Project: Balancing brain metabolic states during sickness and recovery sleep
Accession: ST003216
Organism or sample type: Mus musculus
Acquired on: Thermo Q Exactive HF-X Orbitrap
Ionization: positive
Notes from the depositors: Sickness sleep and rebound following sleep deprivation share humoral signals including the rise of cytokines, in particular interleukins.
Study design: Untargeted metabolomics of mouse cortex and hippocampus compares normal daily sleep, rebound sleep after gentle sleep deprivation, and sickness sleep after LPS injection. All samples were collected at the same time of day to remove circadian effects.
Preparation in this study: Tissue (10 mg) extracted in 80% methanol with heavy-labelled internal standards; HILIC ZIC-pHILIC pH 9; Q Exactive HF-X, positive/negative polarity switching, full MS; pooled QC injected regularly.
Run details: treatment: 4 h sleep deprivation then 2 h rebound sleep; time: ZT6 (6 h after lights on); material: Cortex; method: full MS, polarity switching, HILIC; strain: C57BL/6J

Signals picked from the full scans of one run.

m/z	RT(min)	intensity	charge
521.3265	1.41	7.1e5	-
338.3412	1.42	4.9e6	-
834.5997	1.42	4.2e6	1
440.4092	1.42	4.1e6	1
120.0885	1.42	3.9e6	-
532.3838	1.42	2.3e6	-
620.4361	1.42	2.2e6	-
597.5556	1.42	1.9e6	1
742.6352	1.42	1.8e6	-
384.7716	1.42	1.4e6	-
708.4882	1.42	1.1e6	-
502.3730	1.42	1.1e6	-
297.0818	1.42	9.7e5	-
634.4514	1.42	9.2e5	-
112.8278	1.42	9.0e5	-
340.3567	1.42	8.9e5	-
310.2374	1.42	7.9e5	-
151.0154	1.42	6.7e5	-
832.5842	1.44	5.0e6	1
642.6021	1.44	3.2e6	1
468.3443	1.44	2.4e6	-
379.2837	1.44	2.3e6	-
84.5077	1.44	2.1e6	-
133.0640	1.44	2.0e6	-
373.2943	1.44	1.3e6	-
546.3995	1.44	1.1e6	-
758.5684	1.46	5.7e6	1
267.2678	1.46	4.8e6	1
345.2742	1.46	4.3e6	-
109.1011	1.46	3.9e6	-
313.2733	1.46	2.9e6	-
468.4407	1.46	2.0e6	-
415.1916	1.46	1.8e6	-
352.3205	1.46	1.6e6	-
356.2872	1.46	1.4e6	-
444.3312	1.46	1.3e6	-
746.5676	1.46	1.2e6	-
133.1011	1.46	1.0e6	-
125.0960	1.46	1.0e6	-
190.1440	1.46	9.4e5	-
256.8503	1.46	9.3e5	-
854.5676	1.46	9.1e5	-
84.6193	1.46	8.5e5	-
71.3237	1.48	3.8e6	-
285.6931	1.48	2.7e6	-
576.4097	1.48	2.6e6	1
282.9061	1.48	2.5e6	-
441.2073	1.48	2.5e6	1
298.3102	1.48	2.2e6	-
736.5747	1.48	1.7e6	-
123.1167	1.48	1.5e6	-
570.2820	1.48	1.1e6	-
84.5086	1.48	1.0e6	-
344.2215	1.48	1.0e6	-
468.3890	1.48	8.9e5	-
83.0490	1.48	8.7e5	-
238.9679	1.48	8.4e5	-
173.1325	1.48	8.3e5	-
112.8289	1.48	7.7e5	-
84.6200	1.48	6.4e5	-
734.6047	1.50	5.5e6	1
71.3231	1.50	4.7e6	-
281.2473	1.50	4.4e6	1
381.2015	1.50	3.7e6	-
295.1170	1.50	3.4e6	-
331.2838	1.50	2.9e6	-
141.8953	1.50	2.6e6	-
103.0541	1.50	2.5e6	-
263.2366	1.50	2.4e6	-
170.1174	1.50	2.4e6	-
117.0698	1.50	2.3e6	-
415.2783	1.50	2.2e6	-
488.3576	1.50	2.0e6	-
348.3103	1.50	2.0e6	-
698.4983	1.50	1.6e6	1
339.3446	1.50	1.4e6	-
567.4695	1.50	1.3e6	-
621.4394	1.50	1.3e6	-
780.5518	1.50	1.2e6	-
746.6052	1.50	1.1e6	-
424.3627	1.50	9.9e5	-
221.1169	1.50	9.7e5	-
798.5308	1.50	9.4e5	-
678.4780	1.50	9.3e5	-
139.1116	1.50	9.3e5	-
200.0397	1.50	9.2e5	-
326.3050	1.50	6.9e5	-
397.2005	1.52	4.1e6	1
299.2575	1.52	3.8e6	-
105.0698	1.52	3.2e6	-
316.2842	1.52	2.5e6	-
108.0577	1.52	2.5e6	-
285.3354	1.52	2.4e6	-
846.4407	1.52	2.0e6	1
390.3209	1.52	1.9e6	-
72.0431	1.52	1.8e6	-
104.0619	1.52	1.8e6	-
357.2994	1.52	1.8e6	-
595.6130	1.52	1.6e6	-
149.0596	1.52	1.5e6	-
331.1858	1.52	1.4e6	-
375.3098	1.52	1.4e6	-
458.2338	1.52	1.4e6	-
226.2162	1.52	1.4e6	-
104.0520	1.52	1.4e6	-
299.1483	1.52	1.3e6	-
263.1275	1.52	1.3e6	-
104.0530	1.52	1.1e6	-
346.2777	1.52	1.1e6	-
72.0439	1.52	1.1e6	-
142.1461	1.52	1.1e6	-
387.1926	1.52	1.0e6	-
790.6217	1.52	9.2e5	-
74.5676	1.52	7.0e5	-
203.1065	1.52	6.9e5	-
440.2107	1.52	6.7e5	-
103.8011	1.54	5.4e6	-
355.2837	1.54	4.9e6	-
103.8022	1.54	4.3e6	-
270.2426	1.54	4.1e6	-
133.0646	1.54	3.0e6	-
118.0650	1.54	2.9e6	-
141.8935	1.54	2.9e6	-
312.2526	1.54	2.8e6	-
284.3149	1.54	2.5e6	-
553.5660	1.54	2.5e6	-
285.2889	1.54	2.4e6	-
253.2523	1.54	2.3e6	-
284.2672	1.54	2.2e6	-
153.0908	1.54	1.9e6	-
108.0589	1.54	1.9e6	-
242.2476	1.54	1.7e6	-
706.5371	1.54	1.4e6	-
142.1445	1.54	1.4e6	-
621.6281	1.54	1.3e6	-
257.2604	1.54	1.0e6	-
245.2262	1.54	1.0e6	-
111.0439	1.54	9.8e5	-
254.2114	1.54	9.5e5	-
147.0650	1.54	9.2e5	-
404.2062	1.54	8.6e5	-
74.5671	1.54	8.3e5	-
108.3086	1.54	8.2e5	-
109.0647	1.54	8.1e5	-
81.3289	1.54	7.2e5	-
296.2580	1.55	6.0e6	1
297.2897	1.55	5.2e6	1
228.2319	1.55	5.2e6	1
300.2894	1.55	5.1e6	1
243.1826	1.55	4.4e6	2
250.1799	1.55	3.8e6	-
242.2112	1.55	3.2e6	-
511.5191	1.55	3.0e6	1
784.5822	1.55	2.4e6	-
198.1851	1.55	2.2e6	-
763.5932	1.55	2.1e6	-
254.2473	1.55	2.0e6	-
387.1795	1.55	1.8e6	-
316.2115	1.55	1.8e6	-
284.2069	1.55	1.6e6	-
140.0106	1.55	1.4e6	-
209.1534	1.55	1.2e6	-
294.2424	1.55	1.2e6	-
121.1010	1.55	1.1e6	-
143.1066	1.55	9.8e5	-
115.0541	1.55	8.3e5	-
93.0698	1.55	8.0e5	-
145.1010	1.55	7.9e5	-
81.3295	1.55	7.1e5	-
244.1905	1.57	6.3e6	-
729.5892	1.57	5.0e6	1
95.0854	1.57	2.8e6	-
284.3207	1.57	2.4e6	-
276.2319	1.57	2.0e6	-
518.2742	1.57	1.8e6	-
314.2682	1.57	1.7e6	-
129.0544	1.57	1.0e6	-
151.1116	1.57	8.3e5	-
94.0650	1.57	6.5e5	-
260.1854	1.59	4.2e6	-
284.3114	1.59	2.9e6	-
527.2955	1.59	2.1e6	-
85.0283	1.59	1.1e6	-
149.1325	1.59	8.1e5	-
175.1478	1.59	7.2e5	-
163.1480	1.59	6.4e5	-
161.1324	1.59	6.4e5	-
267.1220	1.59	6.4e5	-
107.0701	1.59	5.0e5	-
230.2112	1.61	5.4e6	-
200.2007	1.61	4.5e6	-
280.2635	1.61	2.4e6	-
327.3276	1.61	1.4e6	-
279.2315	1.61	1.3e6	-
285.3101	1.61	1.2e6	-
111.0803	1.61	1.1e6	-
170.1537	1.61	1.1e6	-
214.2162	1.61	9.3e5	-
172.1694	1.61	8.5e5	-
247.2416	1.61	7.9e5	-
214.1799	1.63	4.4e6	-
731.6056	1.63	3.5e6	1
265.2522	1.63	2.5e6	-
464.3130	1.63	2.2e6	-
158.1538	1.63	1.9e6	-
227.1832	1.63	9.8e5	-
361.2731	1.63	8.4e5	-
225.1958	1.63	7.3e5	-
502.2919	1.65	2.1e6	1
292.1749	1.65	1.3e6	-
81.0698	1.65	1.3e6	-
483.4881	1.65	1.1e6	-
84.5085	1.65	6.5e5	-
219.1738	1.65	6.2e5	-
211.1690	1.67	1.2e6	-
230.1748	1.67	1.2e6	-
123.0803	1.67	9.8e5	-
231.2147	1.67	8.5e5	-
127.1116	1.67	7.6e5	-
200.1642	1.68	2.8e6	-
212.2007	1.68	1.6e6	-
476.3056	1.68	1.5e6	-
482.3233	1.68	1.4e6	-
97.0647	1.68	1.1e6	-
415.2829	1.68	9.2e5	-
580.3598	1.68	8.0e5	-
594.3753	1.68	5.8e5	-
480.3076	1.70	2.6e6	-
388.2534	1.70	2.6e6	-
274.2008	1.70	2.0e6	-
432.2795	1.70	1.7e6	-
212.1643	1.70	1.4e6	-
550.3858	1.70	1.3e6	-
260.2218	1.70	1.3e6	-
285.2903	1.70	1.1e6	-
169.0858	1.70	1.1e6	-
150.0266	1.70	8.5e5	-
169.1222	1.70	5.8e5	-
136.1120	1.70	5.7e5	-
220.1095	1.72	3.8e6	-
568.3389	1.72	3.5e6	1
424.3413	1.72	2.8e6	1
448.3414	1.72	2.0e6	1
186.1488	1.72	1.8e6	-
344.3267	1.72	1.0e6	-
428.3728	1.72	9.3e5	-
574.2320	1.72	9.0e5	-
183.1015	1.72	5.8e5	-
206.1749	1.74	6.3e6	1
544.3390	1.74	5.5e6	1
344.2273	1.74	3.1e6	-
122.0963	1.74	2.1e6	-
184.0732	1.74	1.8e6	-
327.2008	1.74	7.9e5	-
473.2638	1.74	5.5e5	-
130.5870	1.74	4.3e5	-
256.1306	1.76	3.3e6	-
155.1065	1.76	1.4e6	-
284.3143	1.76	1.2e6	-
230.2477	1.76	9.9e5	-
141.0909	1.76	8.1e5	-
480.3444	1.76	6.9e5	-
167.1065	1.76	4.1e5	-
300.2012	1.78	3.4e6	-
520.3396	1.78	3.3e6	-
98.0712	1.78	2.5e6	-
346.2218	1.78	2.0e6	-
158.1175	1.78	1.7e6	-
198.1487	1.78	1.7e6	-
232.1904	1.78	1.7e6	-
283.1752	1.78	1.5e6	-
371.3263	1.78	1.5e6	-
124.0831	1.78	1.1e6	-
396.3101	1.78	9.9e5	-
253.1544	1.78	8.3e5	-
518.3212	1.78	6.8e5	-
108.0807	1.78	6.6e5	-
304.2478	1.78	6.1e5	-
113.0708	1.78	4.6e5	-
239.1486	1.80	5.8e6	-
370.2947	1.80	5.5e6	-
256.1751	1.80	3.5e6	-
494.3235	1.80	2.8e6	-
185.1284	1.80	2.3e6	-
165.1134	1.80	1.1e6	-
292.2115	1.80	1.0e6	-
130.1226	1.80	9.5e5	-
207.1239	1.80	7.0e5	-
356.2789	1.80	5.3e5	-
195.1226	1.82	6.0e6	-
343.2950	1.82	4.6e6	-
170.1174	1.82	3.3e6	-
188.1280	1.82	3.0e6	-
176.1280	1.82	2.8e6	-
116.1069	1.82	2.4e6	-
284.3352	1.82	2.4e6	-
240.2320	1.82	2.3e6	-
166.0974	1.82	2.2e6	-
98.0964	1.82	1.6e6	-
152.0835	1.82	1.5e6	-
142.1226	1.82	1.5e6	-
385.3416	1.82	1.5e6	-
238.1200	1.82	1.4e6	-
151.0964	1.82	1.4e6	-
236.1663	1.82	1.3e6	-
174.1124	1.82	1.2e6	-
160.0967	1.82	8.5e5	-
144.1018	1.82	8.5e5	-
468.3081	1.82	7.6e5	-
126.0549	1.82	7.2e5	-
204.1229	1.82	7.0e5	-
160.1330	1.82	6.4e5	-
313.1755	1.82	5.9e5	-
159.0651	1.82	4.0e5	-
248.2217	1.83	3.4e6	1
202.1072	1.83	2.3e6	-
141.0657	1.83	2.2e6	-
172.0967	1.83	1.4e6	-
116.0705	1.83	8.7e5	-
106.0862	1.83	8.2e5	-
228.1228	1.83	7.6e5	-
134.0811	1.83	6.9e5	-
142.0862	1.83	6.8e5	-
112.0868	1.83	6.1e5	-
95.0603	1.83	5.6e5	-
204.0532	1.85	2.5e6	-
232.1541	1.85	1.4e6	-
154.0862	1.85	3.7e5	-
194.1174	1.87	2.4e6	-
86.0600	1.87	1.8e6	-
239.1058	1.87	1.4e6	-
101.0709	1.87	1.3e6	-
387.3574	1.87	9.1e5	1
173.0807	1.87	8.5e5	-
148.0967	1.87	6.3e5	-
369.3511	1.87	6.1e5	-
114.0549	1.87	5.0e5	-
146.0810	1.87	3.6e5	-
464.1428	1.87	3.5e5	-
465.3165	1.87	3.2e5	-
332.2871	1.87	3.0e5	-
210.1335	1.89	5.0e6	-
224.1279	1.89	3.6e6	-
213.0945	1.89	9.6e5	-
554.3808	1.89	6.4e5	-
339.3446	1.89	3.8e5	-
120.0654	1.89	3.4e5	-
308.0906	1.89	3.3e5	-
176.0916	1.89	3.0e5	-
176.9711	1.91	2.9e6	-
130.0498	1.91	1.9e6	-
423.1822	1.91	1.6e6	-
315.1579	1.91	1.2e6	-
139.0501	1.91	7.7e5	-
177.0869	1.91	4.2e5	-
382.1996	1.91	3.0e5	-
125.0361	1.93	1.3e6	-
212.1208	1.93	1.0e6	-
168.0688	1.93	4.9e5	-
125.1072	1.93	4.9e5	-
198.9530	1.93	4.5e5	-
249.1846	1.93	3.3e5	-
222.1122	1.93	3.2e5	-
213.0924	1.95	5.1e5	-
314.1461	1.95	4.2e5	-
285.2900	1.95	4.0e5	-
462.3782	1.95	3.1e5	-
410.0402	1.95	3.1e5	-
212.0889	1.97	1.1e6	-
212.0705	1.97	1.0e6	-
90.0913	1.97	4.2e5	-
446.1191	1.97	4.1e5	-
104.0620	1.97	3.3e5	-
234.0768	1.98	3.6e6	-
102.0913	1.98	3.5e6	-
122.0811	1.98	2.0e6	-
429.0881	1.98	4.3e5	-
171.1378	1.98	3.8e5	-
163.0752	1.98	3.8e5	-
445.1644	1.98	3.5e5	-
250.0507	2.00	9.9e5	-
717.4770	2.00	3.8e5	-
280.1621	2.00	3.3e5	-
468.3442	2.02	3.1e5	-
447.1164	2.04	3.0e5	-
123.0520	2.06	3.7e5	-
107.0491	2.06	3.6e5	-
768.5526	2.08	3.4e5	-
637.3046	2.08	3.4e5	-
192.1383	2.08	3.0e5	-
284.2871	2.10	2.6e6	-
285.2934	2.10	1.6e6	-
268.2714	2.10	4.2e5	-
353.2657	2.10	3.8e5	-
397.2709	2.10	3.4e5	-
764.5212	2.10	3.0e5	1
251.0465	2.10	2.9e5	-
284.2660	2.11	4.4e5	-
284.3154	2.11	4.3e5	-
284.3209	2.11	3.6e5	-
